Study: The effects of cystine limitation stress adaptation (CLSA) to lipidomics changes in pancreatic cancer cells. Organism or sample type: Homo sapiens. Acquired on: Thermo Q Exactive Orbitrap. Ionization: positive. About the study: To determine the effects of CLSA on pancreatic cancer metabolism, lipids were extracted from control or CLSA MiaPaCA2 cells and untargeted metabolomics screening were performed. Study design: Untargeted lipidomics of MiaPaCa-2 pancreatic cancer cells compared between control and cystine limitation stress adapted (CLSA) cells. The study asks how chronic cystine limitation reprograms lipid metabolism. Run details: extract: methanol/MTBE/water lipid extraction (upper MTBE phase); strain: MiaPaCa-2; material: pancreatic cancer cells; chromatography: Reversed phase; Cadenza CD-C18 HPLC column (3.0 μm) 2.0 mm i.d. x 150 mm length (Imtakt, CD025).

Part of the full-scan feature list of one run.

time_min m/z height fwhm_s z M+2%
16.01 400.306 4.8e5 21 - -
16.05 170.154 3.5e6 406 1 -
16.05 764.544 2.1e6 7 - -
16.05 826.535 1.8e6 16 1 -
16.05 327.008 8.7e5 91 - -
16.05 716.522 7.9e5 27 - -
16.05 220.118 4.8e5 45 - -
16.05 826.595 4.0e5 22 - -
16.10 702.507 1.4e6 12 1 -
16.10 850.544 5.1e5 16 - -
16.10 851.547 4.5e5 9 - -
16.10 165.091 4.0e5 44 - -
16.12 156.175 7.1e5 40 - -
16.12 172.170 3.8e5 16 - -
16.17 169.170 7.9e5 177 - -
16.17 173.209 7.1e5 28 - -
16.17 394.347 7.1e5 11 - -
16.17 460.415 7.0e5 19 - -
16.17 185.201 3.5e5 30 - -
16.22 634.481 2.2e6 15 - -
16.22 717.554 1.8e6 12 1 -
16.22 145.178 9.8e5 177 - -
16.22 588.483 5.9e5 18 - -
16.22 182.190 5.2e5 51 - -
16.22 492.281 5.0e5 22 - -
16.22 566.354 4.4e5 20 - -
16.22 421.299 4.3e5 44 - -
16.22 436.342 3.6e5 22 - -
16.22 258.206 3.5e5 63 - -
16.22 316.285 3.5e5 37 - -
16.28 776.580 3.7e6 15 1 -
16.28 166.123 8.9e5 232 - -
16.28 372.238 8.4e5 21 - -
16.28 351.257 4.4e5 25 - -
16.28 779.598 3.7e5 25 - -
16.32 900.560 1.3e6 18 1 -
16.32 235.169 4.2e5 27 - -
16.38 484.451 2.3e6 11 - -
16.38 792.553 1.9e6 18 1 -
16.38 766.538 1.1e6 15 1 -
